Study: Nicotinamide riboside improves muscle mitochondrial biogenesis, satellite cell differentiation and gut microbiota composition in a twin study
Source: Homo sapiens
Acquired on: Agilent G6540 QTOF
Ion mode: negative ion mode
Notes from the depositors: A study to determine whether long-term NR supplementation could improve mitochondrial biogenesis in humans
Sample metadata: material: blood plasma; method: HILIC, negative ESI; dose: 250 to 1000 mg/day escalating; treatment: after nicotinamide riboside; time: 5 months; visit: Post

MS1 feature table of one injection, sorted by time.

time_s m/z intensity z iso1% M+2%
348 298.993 1.1e3 - - -
348 506.991 1.1e3 - - -
348 675.007 1.1e3 - - -
348 661.006 1.1e3 - - -
348 168.990 1.1e3 - - -
348 699.000 1.1e3 - - -
348 587.000 1.0e3 - - -
348 468.991 1.3e3 - - -
348 188.985 1.3e3 - - -
348 383.000 1.3e3 - - -
348 406.992 1.3e3 - - -
348 336.991 1.2e3 - - -
348 280.990 1.1e3 - - -
348 342.993 1.1e3 - - -
348 757.003 1.1e3 - - -
348 511.001 1.0e3 - - -
349 314.989 1.4e3 - - -
349 749.002 1.1e3 - - -
349 631.000 1.1e3 - - -
349 639.006 1.0e3 - - -
349 360.992 1.1e3 - - -
350 421.000 1.2e3 - - -
351 410.993 1.1e3 - - -
351 711.011 1.0e3 - - -
352 368.991 1.3e3 - - -
352 647.001 1.2e3 - - -
352 629.008 1.0e3 - - -
353 524.993 1.0e3 - - -
354 268.993 1.1e3 - - -
354 590.993 1.1e3 - - -
355 438.991 1.0e3 - - -
355 236.980 1.0e3 - - -
356 589.000 1.1e3 - - -
356 544.992 1.1e3 - - -
356 733.009 1.0e3 - - -
356 418.992 1.4e3 - - -
356 280.985 1.3e3 - - -
356 135.030 1.2e3 - - -
356 254.026 1.2e3 - - -
356 581.004 1.1e3 - - -
356 853.004 1.0e3 - - -
357 376.991 1.5e3 - - -
357 316.993 1.3e3 - - -
357 362.988 1.3e3 - - -
357 638.991 1.1e3 - - -
357 621.001 1.0e3 - - -
357 490.990 1.1e3 - - -
357 649.000 1.0e3 - - -
359 531.002 1.0e3 - - -
360 444.990 1.3e3 - - -
360 751.007 1.1e3 - - -
361 731.002 1.3e3 - - -
361 715.002 1.1e3 - - -
361 540.993 1.0e3 - - -
362 362.991 1.1e3 - - -
362 240.991 1.3e3 - - -
363 404.993 1.2e3 - - -
363 585.005 1.1e3 - - -
363 494.992 1.1e3 - - -
363 291.003 1.1e3 - - -
363 677.000 1.0e3 - - -
363 450.992 1.4e3 - - -
363 352.992 1.1e3 - - -
363 256.991 1.0e3 - - -
363 644.993 1.0e3 - - -
364 424.991 1.2e3 - - -
364 719.000 1.1e3 - - -
364 479.000 1.0e3 - - -
365 570.993 1.1e3 - - -
365 394.988 1.3e3 - - -
366 228.991 1.2e3 - - -
367 558.989 1.0e3 - - -
367 683.000 1.0e3 - - -
367 274.990 1.0e3 - - -
367 619.003 1.0e3 - - -
367 505.003 1.3e3 - - -
367 341.004 1.1e3 - - -
368 259.000 1.1e3 - - -
368 674.991 1.1e3 - - -
368 248.961 1.3e3 - - -
368 292.989 1.2e3 - - -
371 342.988 1.1e3 - - -
371 314.991 1.3e3 - - -
371 373.001 1.2e3 - - -
371 299.919 1.1e3 - - -
371 468.987 1.0e3 - - -
373 570.991 1.2e3 - - -
374 388.991 1.2e3 - - -
374 400.989 1.3e3 - - -
374 506.992 1.1e3 - - -
374 362.988 1.0e3 - - -
375 587.001 1.3e3 - - -
375 572.989 1.2e3 - - -
375 402.992 1.1e3 - - -
376 314.993 1.4e3 - - -
376 450.993 1.3e3 - - -
376 232.933 1.2e3 - - -
376 571.000 1.2e3 - - -
376 344.988 1.2e3 - - -
376 727.001 1.2e3 - - -
376 438.992 1.1e3 - - -
376 555.000 1.4e3 - - -
376 294.986 1.4e3 - - -
376 386.992 1.3e3 - - -
376 285.990 1.1e3 - - -
376 127.051 1.0e3 - - -
376 286.991 1.0e3 - - -
376 544.993 1.0e3 - - -
377 685.002 1.1e3 - - -
377 430.989 1.1e3 - - -
377 552.992 1.0e3 - - -
377 456.993 1.0e3 - - -
377 304.992 1.0e3 - - -
378 360.992 1.1e3 - - -
378 474.993 1.1e3 - - -
378 825.001 1.0e3 - - -
378 262.993 1.3e3 - - -
378 450.990 1.3e3 - - -
378 530.993 1.1e3 - - -
378 869.010 1.0e3 - - -
379 392.990 1.2e3 - - -
379 645.000 1.1e3 - - -
379 761.003 1.1e3 - - -
380 336.992 1.3e3 - - -
380 436.993 1.2e3 - - -
380 342.985 1.1e3 - - -
380 266.989 1.0e3 - - -
381 318.984 1.2e3 - - -
381 681.000 1.1e3 - - -
381 743.005 1.1e3 - - -
381 296.993 1.0e3 - - -
382 378.991 1.3e3 - - -
382 302.991 1.3e3 - - -
382 587.005 1.2e3 - - -
382 478.989 1.2e3 - - -
382 188.981 1.2e3 - - -
382 535.000 1.1e3 - - -
382 476.993 1.0e3 - - -
383 536.993 1.3e3 - - -
383 651.001 1.2e3 - - -
383 1057.004 1.1e3 - - -
383 300.005 1.0e3 - - -
384 1405.013 1.3e3 - - -
384 549.000 1.3e3 - - -
384 254.990 1.1e3 - - -
384 565.004 1.2e3 - - -
385 220.987 1.0e3 - - -
385 561.003 1.0e3 - - -
385 291.083 1.5e3 - - -
385 687.000 1.2e3 - - -
385 734.987 1.1e3 - - -
386 226.993 1.3e3 - - -
386 482.993 1.0e3 - - -
387 242.990 1.0e3 - - -
387 424.990 1.0e3 - - -
389 480.991 1.1e3 - - -
389 671.001 1.1e3 - - -
389 394.986 1.0e3 - - -
390 710.992 1.1e3 - - -
390 581.003 1.1e3 - - -
390 711.001 1.4e3 - - -
390 174.088 1.2e3 - - -
390 188.981 1.1e3 - - -
391 734.980 1.4e3 - - -
391 416.993 1.1e3 - - -
392 422.990 1.4e3 - - -
392 508.992 1.1e3 - - -
392 611.000 1.1e3 - - -
392 619.004 1.1e3 - - -
393 256.987 1.1e3 - - -
393 585.000 1.1e3 - - -
393 314.989 1.2e3 - - -
393 300.990 1.1e3 - - -
393 405.000 1.1e3 - - -
394 458.990 1.5e3 - - -
394 324.992 1.3e3 - - -
395 392.991 1.2e3 - - -
395 412.990 1.1e3 - - -
395 569.001 1.0e3 - - -
396 434.992 1.2e3 - - -
396 442.992 1.0e3 - - -
396 270.987 1.0e3 - - -
396 408.993 1.4e3 - - -
396 230.987 1.1e3 - - -
397 342.990 1.1e3 - - -
398 649.000 1.1e3 - - -
398 722.984 1.0e3 - - -
398 406.993 1.3e3 - - -
398 480.991 1.2e3 - - -
398 476.988 1.1e3 - - -
398 424.981 1.1e3 - - -
398 705.005 1.1e3 - - -
399 384.993 1.5e3 - - -
400 354.993 1.0e3 - - -
400 362.989 1.0e3 - - -
400 316.990 1.0e3 - - -
400 396.993 1.3e3 - - -
400 741.001 1.1e3 - - -
400 689.005 1.1e3 - - -
401 294.992 1.2e3 - - -
401 352.993 1.1e3 - - -
401 563.000 1.3e3 - - -
401 336.991 1.3e3 - - -
401 416.993 1.2e3 - - -
401 729.000 1.1e3 - - -
402 314.992 1.3e3 - - -
402 424.972 1.2e3 - - -
402 540.992 1.2e3 - - -
402 372.992 1.0e3 - - -
403 388.993 1.2e3 - - -
403 400.991 1.2e3 - - -
403 615.000 1.2e3 - - -
403 252.991 1.1e3 - - -
403 506.992 1.0e3 - - -
403 631.000 1.0e3 - - -
403 404.993 1.0e3 - - -
403 292.992 1.3e3 - - -
403 226.992 1.1e3 - - -
403 396.989 1.1e3 - - -
403 465.001 1.1e3 - - -
404 450.993 1.3e3 - - -
404 605.000 1.1e3 - - -
404 722.974 1.1e3 - - -
404 444.991 1.2e3 - - -
404 767.003 1.1e3 - - -
405 342.992 1.2e3 - - -
405 589.001 1.1e3 - - -
405 328.990 1.0e3 - - -
406 549.001 1.0e3 - - -
407 553.000 1.1e3 - - -
407 482.993 1.2e3 - - -
407 428.989 1.1e3 - - -
407 709.002 1.1e3 - - -
409 418.992 1.3e3 - - -
409 532.993 1.2e3 - - -
411 368.989 1.2e3 - - -
412 508.991 1.2e3 - - -
412 402.992 1.2e3 - - -
412 626.989 1.0e3 - - -
413 394.988 1.0e3 - - -
414 302.991 1.2e3 - - -
414 354.989 1.2e3 - - -
414 374.989 1.4e3 - - -
414 472.992 1.3e3 - - -
414 228.992 1.2e3 - - -
414 610.992 1.2e3 - - -
414 500.991 1.1e3 - - -
415 424.990 1.3e3 - - -
415 488.991 1.1e3 - - -
415 280.992 1.1e3 - - -
415 364.993 1.0e3 - - -
415 679.001 1.0e3 - - -
416 318.987 1.5e3 - - -
416 468.991 1.3e3 - - -
416 552.990 1.3e3 - - -
416 646.992 1.1e3 - - -
417 532.022 1.1e3 - - -
417 392.989 1.3e3 - - -
418 569.003 1.2e3 - - -
418 615.002 1.1e3 - - -
418 450.993 1.3e3 - - -
418 526.993 1.0e3 - - -
419 352.993 1.2e3 - - -
419 593.002 1.1e3 - - -
419 583.001 1.1e3 - - -
419 242.988 1.0e3 - - -
420 350.992 1.5e3 - - -
420 502.990 1.0e3 - - -
420 294.986 1.5e3 - - -
421 619.001 1.2e3 - - -
421 579.002 1.0e3 - - -
422 470.993 1.4e3 - - -
422 394.990 1.3e3 - - -
423 426.985 1.2e3 - - -
423 535.001 1.1e3 - - -
423 410.993 1.0e3 - - -
423 705.000 1.0e3 - - -
423 370.992 1.0e3 - - -
423 362.991 1.1e3 - - -
424 544.992 1.1e3 - - -
424 259.000 1.0e3 - - -
425 226.993 1.3e3 - - -
425 256.987 1.1e3 - - -
425 379.000 1.1e3 - - -
425 252.993 1.0e3 - - -
426 333.000 1.4e3 - - -
426 677.006 1.1e3 - - -
426 248.961 1.4e3 - - -
426 324.991 1.3e3 - - -
428 456.993 1.3e3 - - -
428 342.993 1.1e3 - - -
428 603.004 1.0e3 - - -
429 244.991 1.2e3 - - -
429 322.993 1.1e3 - - -
430 368.989 1.4e3 - - -
430 567.000 1.3e3 - - -
430 483.000 1.2e3 - - -
431 388.990 1.0e3 - - -
431 601.000 1.1e3 - - -
432 505.001 1.1e3 - - -
432 498.993 1.1e3 - - -
434 302.988 1.2e3 - - -
434 372.993 1.2e3 - - -
435 334.993 1.3e3 - - -
435 402.993 1.2e3 - - -
435 242.989 1.0e3 - - -
436 386.991 1.3e3 - - -
436 486.992 1.1e3 - - -
437 490.993 1.3e3 - - -
437 538.992 1.2e3 - - -
437 677.001 1.0e3 - - -
438 569.003 1.2e3 - - -
438 468.992 1.2e3 - - -
439 518.992 1.2e3 - - -
439 801.005 1.0e3 - - -
440 500.993 1.2e3 - - -
440 312.992 1.1e3 - - -
440 508.988 1.1e3 - - -
440 366.993 1.0e3 - - -
440 362.988 1.0e3 - - -
440 314.990 1.4e3 - - -
440 743.004 1.1e3 - - -
440 274.990 1.0e3 - - -
440 388.989 1.0e3 - - -
441 298.993 1.1e3 - - -
441 378.990 1.0e3 - - -
442 228.993 1.0e3 - - -
443 400.992 1.1e3 - - -
443 304.992 1.1e3 - - -
443 336.987 1.0e3 - - -
444 442.993 1.1e3 - - -
444 392.985 1.1e3 - - -
444 675.002 1.0e3 - - -
444 444.992 1.1e3 - - -
444 657.000 1.0e3 - - -
445 458.993 1.2e3 - - -
445 563.000 1.2e3 - - -
445 593.000 1.1e3 - - -
445 392.992 1.0e3 - - -
446 318.990 1.4e3 - - -
446 542.993 1.1e3 - - -
447 268.991 1.2e3 - - -
447 548.990 1.1e3 - - -
447 322.991 1.0e3 - - -
448 601.001 1.4e3 - - -
448 751.004 1.0e3 - - -
448 294.988 1.2e3 - - -
449 474.993 1.1e3 - - -
450 555.003 1.0e3 - - -
450 252.992 1.0e3 - - -
451 228.992 1.1e3 - - -
451 731.002 1.1e3 - - -
451 344.988 1.4e3 - - -
451 412.992 1.1e3 - - -
451 470.991 1.0e3 - - -
451 256.987 1.0e3 - - -
452 484.988 1.1e3 - - -
453 438.990 1.2e3 - - -
453 318.985 1.2e3 - - -
453 272.960 1.2e3 - - -
453 314.990 1.1e3 - - -
454 350.992 1.4e3 - - -
456 160.842 1.4e3 - - -
456 162.839 1.3e3 - - -
456 454.991 1.2e3 - - -
457 550.989 1.1e3 - - -
458 309.000 1.1e3 - - -
458 543.002 1.1e3 - - -
459 444.987 1.3e3 - - -
459 458.989 1.1e3 - - -
459 695.005 1.5e3 - - -
459 324.993 1.4e3 - - -
459 697.003 1.2e3 - - -
460 334.993 1.1e3 - - -
461 514.993 1.2e3 - - -
461 494.991 1.0e3 - - -
461 400.991 1.1e3 - - -
461 362.992 1.1e3 - - -
461 392.990 1.1e3 - - -
462 436.993 1.2e3 - - -
462 505.000 1.1e3 - - -
463 386.991 1.1e3 - - -
463 388.993 1.1e3 - - -
464 226.988 1.1e3 - - -
464 596.993 1.1e3 - - -
466 244.987 1.3e3 - - -
466 376.992 1.3e3 - - -
466 396.993 1.3e3 - - -
466 468.992 1.1e3 - - -
467 350.992 1.4e3 - - -
467 368.993 1.3e3 - - -
467 424.990 1.0e3 - - -
467 318.988 1.3e3 - - -
467 547.000 1.2e3 - - -
469 524.992 1.1e3 - - -
469 589.000 1.1e3 - - -
469 456.989 1.1e3 - - -
469 378.993 1.1e3 - - -
469 242.988 1.0e3 - - -
470 529.000 1.1e3 - - -
